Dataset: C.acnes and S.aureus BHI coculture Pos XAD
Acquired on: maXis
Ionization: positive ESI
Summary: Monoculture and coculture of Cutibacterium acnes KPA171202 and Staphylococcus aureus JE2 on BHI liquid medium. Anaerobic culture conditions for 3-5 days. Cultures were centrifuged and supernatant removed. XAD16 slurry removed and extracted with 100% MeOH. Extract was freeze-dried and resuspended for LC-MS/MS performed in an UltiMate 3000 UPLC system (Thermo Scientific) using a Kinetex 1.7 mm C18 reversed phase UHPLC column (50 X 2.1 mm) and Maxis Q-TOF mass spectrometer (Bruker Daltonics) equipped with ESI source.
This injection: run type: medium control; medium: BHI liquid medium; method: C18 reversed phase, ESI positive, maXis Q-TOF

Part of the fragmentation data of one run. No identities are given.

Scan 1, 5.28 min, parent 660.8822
mz,intensity
344.180,100
227.102,42
296.195,30
583.323,29
197.127,19
199.107,19
345.183,18
395.264,17
455.264,12
229.117,12
584.326,10
342.180,10
169.132,8
247.128,7
492.316,7
326.169,6
295.188,6
367.270,6

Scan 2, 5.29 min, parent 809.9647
mz,intensity
360.191,100
361.194,22
263.138,14
459.258,5
638.352,3
362.196,3
200.138,3
264.141,2
228.134,2
197.128,2
460.261,2
537.303,1
308.197,1
639.352,1
409.243,1
195.112,1
764.428,1

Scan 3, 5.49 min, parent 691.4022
mz,intensity
344.180,100
583.323,86
227.101,53
584.324,31
342.181,29
215.137,28
199.106,28
455.263,27
345.184,20
272.158,15
245.125,15
472.293,14
211.142,14
478.265,13
229.116,12
486.269,12
326.169,11
638.351,11

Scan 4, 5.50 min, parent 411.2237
mz,intensity
169.133,100
215.137,73
197.127,55
195.076,34
213.085,30
367.232,30
167.081,24
155.079,23
338.133,21
272.159,20
241.080,17
409.205,13
254.148,13
127.083,9
216.142,9
170.137,9
244.126,9
102.053,8

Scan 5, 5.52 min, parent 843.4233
mz,intensity
843.425,100
245.113,22
229.154,13
230.113,11
603.343,8
744.351,8
244.127,8
583.321,7
227.099,5
340.159,5
215.137,5
211.144,4
455.261,4
638.352,4
183.147,4
453.245,3
342.178,3
344.183,3

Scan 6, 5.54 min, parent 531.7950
mz,intensity
215.138,100
183.112,21
229.153,15
130.063,12
409.245,10
216.140,10
169.133,10
391.231,9
272.157,9
286.154,9
308.194,7
211.143,7
183.149,7
426.269,6
312.192,5
275.173,5
195.111,5
197.127,4

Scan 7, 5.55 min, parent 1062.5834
mz,intensity
638.350,100
852.483,82
853.488,39
639.354,37
848.454,34
537.302,30
409.242,24
215.138,21
519.292,19
620.342,17
308.197,15
849.455,14
331.162,13
854.494,11
230.113,11
316.185,10
245.114,10
834.474,9

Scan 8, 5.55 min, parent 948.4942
mz,intensity
344.181,100
274.091,61
383.226,46
204.085,44
583.322,38
245.113,30
292.102,24
227.102,23
926.495,21
627.350,19
229.153,19
345.189,17
495.184,15
230.112,15
366.138,15
275.093,13
384.230,11
244.128,11

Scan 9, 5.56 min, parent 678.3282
mz,intensity
229.153,100
534.219,25
440.250,21
199.070,19
230.156,14
212.102,14
647.304,14
270.107,11
535.220,7
167.080,7
441.251,6
516.212,6
185.093,5
648.302,5
314.148,5
244.128,5
309.147,4
436.179,4

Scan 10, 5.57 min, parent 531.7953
mz,intensity
215.137,100
183.110,21
229.154,17
216.142,9
409.244,9
308.194,8
211.143,8
391.235,7
275.172,5
183.147,5
426.273,5
365.217,4
312.190,4
169.131,4
195.112,4
308.157,4
410.243,4
230.110,4

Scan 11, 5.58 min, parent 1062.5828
mz,intensity
638.350,100
852.481,85
848.448,39
853.487,38
639.353,36
215.138,35
537.300,28
245.112,25
409.245,22
519.293,21
620.338,21
849.457,19
583.324,14
308.196,14
230.112,14
854.489,13
594.324,13
344.180,12

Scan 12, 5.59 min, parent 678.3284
mz,intensity
229.154,100
440.250,22
534.219,22
199.070,20
212.101,18
244.128,15
230.157,14
647.303,11
270.108,9
185.091,8
167.080,8
516.208,8
535.221,7
308.196,7
314.148,7
209.127,6
309.146,6
341.178,6

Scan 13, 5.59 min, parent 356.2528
mz,intensity
154.157,100
243.168,56
197.163,44
211.178,34
197.127,20
291.148,9
356.255,7
244.170,7
98.093,7
199.083,6
319.141,5
129.066,5
239.174,5
155.160,4
198.168,4
227.081,3
130.084,3
212.182,3

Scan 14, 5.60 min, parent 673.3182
mz,intensity
244.128,100
267.132,23
147.075,13
245.130,12
227.103,7
229.154,6
268.136,4
341.179,3
670.400,3
226.118,3
308.194,2
430.196,2
130.048,2
209.129,2
230.111,2
183.146,2
263.137,2
199.108,2

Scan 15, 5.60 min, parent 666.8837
mz,intensity
344.181,100
583.323,57
227.101,55
308.195,48
209.126,37
230.111,33
407.267,30
455.261,28
199.106,27
229.154,26
342.179,24
343.185,17
229.117,14
584.320,14
456.268,13
472.291,12
245.116,11
555.323,11

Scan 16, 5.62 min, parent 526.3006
mz,intensity
229.153,100
215.138,30
312.170,25
395.227,21
267.132,20
227.152,18
413.217,15
230.156,15
526.303,14
171.090,10
284.175,8
183.148,8
522.302,7
313.173,6
245.110,6
396.232,5
217.129,5
120.079,5

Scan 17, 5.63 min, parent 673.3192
mz,intensity
244.128,100
267.132,25
147.076,17
245.131,16
227.101,9
229.153,9
341.179,5
211.142,5
230.112,4
120.080,3
268.137,3
321.168,3
169.133,3
236.078,3
116.069,3
155.083,3
217.128,3
198.121,3

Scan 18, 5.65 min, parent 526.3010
mz,intensity
229.154,100
245.115,95
215.139,94
395.230,60
227.152,48
413.217,36
342.180,35
312.171,35
197.164,33
171.090,28
455.267,27
526.304,26
120.080,23
217.131,23
284.173,21
181.095,21
195.113,13
313.176,12

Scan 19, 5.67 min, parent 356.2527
mz,intensity
154.158,100
243.169,63
211.182,49
197.164,41
155.160,12
244.174,11
239.177,8
212.184,8
98.094,7
197.129,7
356.256,6
198.167,4
140.142,4
181.094,4
245.168,3
240.175,3
240.214,3
120.080,2

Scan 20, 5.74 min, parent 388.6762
mz,intensity
203.101,100
197.127,90
136.074,69
340.149,55
225.122,52
185.089,13
204.105,10
229.117,7
341.151,6
312.155,6
198.129,6
226.124,6
159.074,5
106.048,5
137.077,5
187.068,4
383.189,4
207.110,4

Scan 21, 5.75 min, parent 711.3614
mz,intensity
428.212,100
429.215,24
331.159,24
673.338,19
323.170,18
229.153,17
698.385,16
599.319,11
226.117,11
391.231,9
617.330,8
212.138,8
526.269,8
699.389,8
674.345,7
278.148,7
419.227,7
314.133,6

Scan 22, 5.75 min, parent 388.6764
mz,intensity
203.102,100
197.127,98
136.074,84
340.149,53
225.122,46
185.091,11
198.130,11
204.105,9
341.150,7
312.155,7
159.076,7
229.099,7
137.075,6
257.113,6
184.076,6
383.189,5
187.070,5
119.045,5

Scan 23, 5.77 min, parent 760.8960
mz,intensity
527.280,100
205.116,36
528.283,31
698.384,29
229.153,29
323.172,26
599.320,21
674.345,19
617.330,18
391.232,17
673.336,17
430.226,17
410.200,16
245.115,16
244.129,16
716.402,15
215.140,15
226.118,13

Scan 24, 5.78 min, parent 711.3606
mz,intensity
428.213,100
331.159,26
429.215,24
673.335,22
323.170,20
698.386,19
599.319,15
229.154,11
617.327,10
278.148,10
391.232,9
212.138,9
226.117,9
674.338,9
526.268,7
296.161,7
699.392,7
419.229,7

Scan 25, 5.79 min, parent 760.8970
mz,intensity
527.282,100
205.117,40
528.284,30
323.172,27
698.385,22
229.153,17
215.137,16
673.338,16
226.116,16
430.226,15
599.322,14
212.139,14
230.112,13
347.147,13
617.328,12
699.390,12
296.163,12
674.339,12

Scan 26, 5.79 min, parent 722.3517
mz,intensity
428.214,100
229.154,32
429.214,30
450.191,28
720.337,22
323.171,21
331.160,18
244.127,18
353.141,17
719.352,16
230.112,16
245.114,15
391.230,14
698.390,13
263.137,13
120.078,13
561.766,11
209.092,11

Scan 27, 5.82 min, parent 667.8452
mz,intensity
341.180,100
244.127,60
342.184,17
599.319,11
245.129,10
526.267,8
278.151,7
296.161,7
391.234,6
419.231,6
120.079,6
147.075,6
617.333,5
209.090,5
294.182,4
395.227,4
488.250,4
229.153,4

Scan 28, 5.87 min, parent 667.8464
mz,intensity
341.180,100
244.128,59
342.185,17
599.316,11
278.148,10
245.130,9
526.270,8
120.079,7
296.159,7
391.233,6
665.324,5
229.155,5
419.225,5
147.073,5
268.165,4
227.102,4
209.090,4
181.098,4

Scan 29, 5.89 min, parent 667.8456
mz,intensity
341.182,100
244.128,55
342.184,20
278.148,9
599.320,9
245.131,8
526.269,8
120.079,7
617.334,7
419.227,6
391.231,6
147.074,6
183.148,6
296.162,6
395.224,5
268.165,5
343.185,5
229.152,5

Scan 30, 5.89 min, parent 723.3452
mz,intensity
229.154,100
439.290,40
440.249,38
212.103,23
534.220,21
289.102,18
440.292,17
360.139,16
230.156,15
379.198,12
280.199,11
441.255,8
244.130,8
589.344,7
535.223,6
647.303,5
428.214,5
309.149,5

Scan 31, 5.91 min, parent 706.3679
mz,intensity
230.112,100
411.222,38
365.218,27
383.227,24
594.324,19
337.223,18
609.339,16
312.155,11
574.283,11
231.115,9
412.226,8
366.222,7
213.086,7
384.231,6
610.343,6
595.327,5
252.133,5
399.204,5

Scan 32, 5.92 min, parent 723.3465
mz,intensity
229.153,100
439.290,52
440.248,32
289.102,20
212.102,19
360.140,18
440.295,17
280.201,13
379.193,13
230.156,12
441.251,10
534.220,10
230.113,9
343.193,8
244.129,7
183.146,7
720.366,7
308.194,7

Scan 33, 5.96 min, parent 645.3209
mz,intensity
645.322,100
532.234,36
462.228,21
229.155,15
349.150,9
389.178,8
533.245,7
244.129,6
215.142,6
120.077,5
417.175,5
435.185,5
203.098,4
230.112,4
227.102,4
252.097,4
183.149,3
226.110,3

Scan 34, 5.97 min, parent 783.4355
mz,intensity
344.181,100
583.327,27
227.102,25
229.153,18
588.306,15
345.182,12
296.160,10
638.348,9
230.114,9
468.204,9
584.327,9
270.143,8
245.116,8
247.128,8
242.149,7
197.126,7
342.180,7
217.132,7

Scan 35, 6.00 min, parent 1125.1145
mz,intensity
245.111,100
827.431,47
583.325,36
828.434,25
594.321,19
246.115,17
373.172,15
584.319,12
926.504,11
344.184,10
1032.601,6
230.111,5
229.155,5
365.214,5
829.438,5
455.264,4
927.497,4
595.331,4

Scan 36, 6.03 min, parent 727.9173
mz,intensity
244.128,100
437.202,17
229.155,14
245.127,12
409.207,12
440.246,10
227.103,10
169.128,9
230.112,8
296.196,8
344.183,8
550.280,7
338.134,7
147.076,7
211.142,7
583.325,7
466.311,7
197.124,6

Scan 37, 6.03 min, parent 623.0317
mz,intensity
623.032,100
540.005,86
558.013,35
477.990,32
475.993,24
393.969,21
455.986,20
413.976,13
415.973,13
331.956,9
351.958,9
289.942,8
541.009,8
229.155,7
457.981,6
559.016,5
125.989,5
353.959,4

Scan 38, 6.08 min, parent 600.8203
mz,intensity
383.227,100
229.153,68
411.223,29
384.231,22
245.128,20
286.175,17
312.154,13
217.132,13
155.081,12
230.157,10
399.201,10
360.189,9
136.073,8
183.148,8
294.145,8
275.112,8
211.142,7
266.149,7

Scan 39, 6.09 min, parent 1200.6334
mz,intensity
383.228,100
627.349,65
628.352,26
384.231,22
574.286,20
411.221,16
790.415,14
229.154,10
399.202,8
575.286,6
791.418,5
629.355,5
408.189,5
412.226,5
818.406,4
286.175,4
217.132,3
385.233,3

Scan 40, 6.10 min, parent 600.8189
mz,intensity
383.228,100
229.153,84
411.221,25
245.130,24
286.175,22
384.228,21
360.192,17
217.133,15
183.149,14
312.155,14
155.080,13
211.143,12
230.156,12
399.202,11
275.112,10
247.117,10
294.143,9
136.074,9

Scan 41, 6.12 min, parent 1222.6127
mz,intensity
1222.612,100
383.229,19
229.154,18
926.488,15
583.322,15
627.351,15
245.114,14
440.250,14
344.180,14
230.112,12
244.129,10
852.471,9
927.481,9
326.204,9
685.405,9
320.159,8
360.181,7
133.087,7

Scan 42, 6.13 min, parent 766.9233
mz,intensity
508.276,100
344.181,99
409.207,76
583.325,70
607.345,36
584.328,27
509.279,27
381.212,26
227.101,25
480.280,23
345.185,18
410.211,16
169.132,16
455.264,12
608.347,11
310.137,11
199.107,9
342.180,9

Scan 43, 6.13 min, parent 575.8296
mz,intensity
215.138,100
227.101,85
344.180,84
197.164,83
342.182,56
455.263,49
326.204,45
225.159,41
229.152,34
222.121,33
199.106,32
456.267,26
229.117,25
345.184,23
120.078,23
245.129,23
427.267,22
98.094,20

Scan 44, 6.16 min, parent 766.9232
mz,intensity
344.180,100
508.277,99
409.208,83
583.324,72
381.212,36
607.344,33
509.281,32
227.102,28
480.280,23
169.132,22
584.326,22
310.138,21
345.183,19
410.212,17
455.262,14
608.350,14
342.182,13
199.107,11

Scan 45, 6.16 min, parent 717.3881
mz,intensity
245.112,100
508.277,47
409.207,42
583.323,40
381.211,21
607.344,15
246.115,15
509.282,12
584.327,12
169.132,11
310.138,11
480.282,11
455.265,10
410.211,9
229.154,8
342.181,6
244.128,6
682.393,5

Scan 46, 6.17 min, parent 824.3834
mz,intensity
229.153,100
440.250,53
491.177,43
562.215,26
534.215,21
647.299,17
212.102,16
441.253,15
473.168,12
230.156,12
492.178,11
563.217,9
213.085,9
487.179,8
376.150,7
217.078,7
535.221,7
558.218,7

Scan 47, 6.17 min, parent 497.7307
mz,intensity
116.069,100
229.155,98
136.073,55
233.131,46
359.118,41
244.092,34
198.088,30
279.133,24
261.121,22
245.135,20
478.194,17
339.168,16
367.164,15
342.086,15
233.160,15
461.159,14
126.053,13
211.138,13

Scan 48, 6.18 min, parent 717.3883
mz,intensity
245.112,100
508.274,47
583.323,42
409.207,42
381.212,17
584.326,17
509.279,15
607.345,14
169.132,13
480.280,13
246.115,12
455.266,12
310.138,12
342.180,10
410.211,10
472.290,6
682.393,5
555.326,5

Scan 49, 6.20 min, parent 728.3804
mz,intensity
245.112,100
229.155,75
409.207,64
508.277,64
381.213,32
509.278,25
410.211,21
310.138,21
583.326,21
607.346,20
169.132,19
440.252,18
480.279,17
244.128,15
296.195,15
212.103,13
629.331,11
344.179,10

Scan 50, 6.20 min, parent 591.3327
mz,intensity
215.138,100
302.186,20
308.196,13
240.134,13
304.152,12
286.138,12
229.157,12
589.283,11
230.109,10
391.234,9
589.331,9
330.179,8
173.059,8
133.083,8
199.105,8
409.240,8
216.141,7
244.122,7

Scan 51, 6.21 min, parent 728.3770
mz,intensity
245.113,100
229.152,89
409.205,71
508.271,54
440.247,35
310.137,32
381.213,27
169.132,27
480.287,25
583.323,23
410.211,23
344.176,20
246.116,20
230.113,19
244.129,19
183.149,17
212.100,17
534.221,17

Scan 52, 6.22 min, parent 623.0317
mz,intensity
540.005,100
623.031,94
477.990,33
558.015,25
393.967,22
455.987,21
475.992,14
415.969,14
331.953,11
413.975,11
351.958,7
541.007,6
395.967,6
353.954,5
493.998,5
457.983,5
229.152,5
289.944,5

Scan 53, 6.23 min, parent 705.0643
mz,intensity
245.113,100
229.153,62
226.153,25
440.250,24
583.322,22
244.129,19
212.102,19
254.148,18
455.262,15
342.179,13
316.113,13
584.333,13
230.112,12
245.077,12
230.154,12
534.217,10
472.288,9
246.117,9

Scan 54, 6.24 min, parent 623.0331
mz,intensity
623.030,100
540.006,99
558.015,33
477.989,30
475.991,23
455.985,21
393.968,17
413.975,16
415.970,14
331.954,10
351.956,10
541.007,10
291.938,6
289.941,5
229.151,5
269.935,5
559.016,5
245.115,5

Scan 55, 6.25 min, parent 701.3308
mz,intensity
229.154,100
245.113,37
534.216,32
245.079,26
316.113,23
440.247,21
227.065,19
212.104,19
288.117,15
244.128,14
583.322,14
230.157,14
183.151,13
230.111,10
254.149,9
584.317,8
647.300,8
638.356,8

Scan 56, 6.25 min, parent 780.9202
mz,intensity
344.180,100
536.271,82
437.198,82
583.320,50
635.341,28
229.151,26
169.130,25
227.101,23
438.215,22
537.278,21
409.210,19
508.277,18
245.114,18
455.259,18
230.114,16
345.182,16
338.137,15
263.141,13

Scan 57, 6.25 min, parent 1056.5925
mz,intensity
245.111,100
583.322,32
827.435,27
373.167,20
246.114,18
828.435,15
344.179,13
584.329,11
440.251,11
229.152,9
455.271,8
342.178,8
682.383,7
638.345,6
356.144,6
1032.604,6
926.496,6
486.263,5

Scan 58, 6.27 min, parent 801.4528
mz,intensity
360.191,100
361.194,23
263.137,12
229.154,8
638.354,8
197.124,6
537.299,5
245.113,4
409.244,4
452.181,4
195.110,4
375.144,3
244.129,3
799.511,3
230.112,3
344.179,3
527.278,3
215.138,3

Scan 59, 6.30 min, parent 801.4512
mz,intensity
360.191,100
361.193,25
263.136,19
638.350,9
245.112,8
229.153,7
799.492,7
375.138,7
344.179,6
215.136,6
362.199,5
230.113,5
459.258,5
452.182,4
213.119,4
432.211,4
340.165,4
342.177,4

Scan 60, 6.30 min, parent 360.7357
mz,intensity
253.224,100
281.220,98
140.141,39
154.157,32
244.130,31
254.225,18
282.224,16
227.098,16
200.169,15
169.129,12
130.042,11
214.094,9
204.088,8
131.052,8
245.120,7
197.132,7
157.105,6
136.072,6

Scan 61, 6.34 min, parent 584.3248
mz,intensity
230.112,100
143.082,43
255.109,41
133.085,38
344.182,36
360.187,32
342.190,30
177.113,28
283.105,27
227.099,25
244.126,25
215.139,24
263.135,23
337.226,21
199.104,21
229.159,19
245.128,18
455.258,18

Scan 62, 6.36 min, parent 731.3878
mz,intensity
245.112,100
229.154,38
536.270,36
583.323,36
437.200,27
344.181,21
246.113,14
169.131,13
409.207,13
342.180,12
584.329,12
212.102,11
227.103,10
440.249,8
508.274,8
638.350,8
338.133,7
244.126,7

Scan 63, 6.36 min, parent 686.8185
mz,intensity
229.154,100
440.248,27
212.102,21
245.112,16
453.160,15
230.159,12
215.136,11
638.347,10
534.221,9
167.080,9
384.136,8
230.114,8
441.253,8
600.222,8
647.305,7
211.142,6
516.208,6
427.257,6

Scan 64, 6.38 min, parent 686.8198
mz,intensity
229.154,100
245.112,51
440.254,27
212.101,21
384.139,16
534.215,16
215.140,15
230.158,15
167.080,14
647.301,13
453.164,11
583.323,10
309.142,8
343.195,8
455.270,8
600.234,8
185.090,7
441.254,7

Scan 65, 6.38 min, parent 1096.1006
mz,intensity
344.181,100
245.112,40
926.501,21
345.181,16
583.331,16
927.491,12
594.330,11
584.325,10
227.099,10
948.482,10
472.241,10
409.241,9
638.356,9
440.253,9
229.150,8
848.452,7
1032.624,7
949.499,7

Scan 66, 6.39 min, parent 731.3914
mz,intensity
245.112,100
229.153,85
583.326,41
406.197,37
344.181,35
227.103,24
230.113,23
437.206,22
263.140,21
440.254,20
536.275,20
384.207,19
244.127,18
215.140,17
584.330,15
534.221,15
169.132,14
409.207,14

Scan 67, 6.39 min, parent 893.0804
mz,intensity
274.090,100
230.112,69
292.100,39
527.281,33
204.087,32
344.182,26
275.095,20
167.033,19
583.328,17
245.114,17
244.129,16
728.399,12
366.134,12
215.134,11
229.153,11
495.181,10
440.253,10
186.076,10

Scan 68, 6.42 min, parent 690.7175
mz,intensity
245.112,100
583.323,29
229.153,17
246.114,15
455.267,14
638.351,12
342.177,12
537.300,10
584.324,10
183.108,7
197.129,7
215.138,7
230.114,6
409.242,6
406.192,6
427.269,5
308.197,5
120.080,5

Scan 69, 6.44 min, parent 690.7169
mz,intensity
245.112,100
583.326,25
215.137,19
342.181,14
638.344,13
455.267,12
246.115,12
584.325,12
229.156,9
406.195,9
472.293,9
211.144,7
555.328,7
639.357,6
244.126,6
211.106,6
427.271,6
409.244,6

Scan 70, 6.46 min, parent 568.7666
mz,intensity
186.123,100
284.124,58
397.210,42
201.122,31
312.155,25
214.119,25
169.095,16
369.216,15
330.165,13
141.101,12
266.145,12
496.272,11
155.079,11
300.152,9
229.119,8
215.133,8
398.216,8
127.083,8

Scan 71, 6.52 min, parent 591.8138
mz,intensity
230.112,100
345.178,21
213.085,16
337.222,15
399.205,13
154.121,12
365.218,12
231.115,12
245.129,11
252.133,10
182.116,10
589.311,8
133.060,8
183.150,7
317.183,7
244.129,6
366.231,5
155.080,5

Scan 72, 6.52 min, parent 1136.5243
mz,intensity
344.178,100
923.414,91
1136.531,84
397.205,62
825.436,55
924.428,43
583.320,43
496.275,31
1038.547,29
610.317,29
926.497,26
229.152,26
345.182,25
245.111,24
709.390,23
284.121,20
826.430,19
584.326,18

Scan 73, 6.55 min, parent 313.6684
mz,intensity
273.134,100
206.054,39
301.126,15
274.134,13
116.069,12
178.058,11
132.100,4
207.057,4
188.042,4
275.116,3
156.101,3
205.067,3
217.075,3
183.150,2
117.071,2
302.132,2
255.126,2
188.071,2

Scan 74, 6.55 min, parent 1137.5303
mz,intensity
923.414,100
825.435,61
397.204,54
924.419,50
344.176,50
1137.534,48
826.435,37
496.272,37
709.391,36
1038.546,30
610.320,22
926.502,19
229.153,18
583.317,17
398.209,16
638.347,16
710.395,16
640.295,15
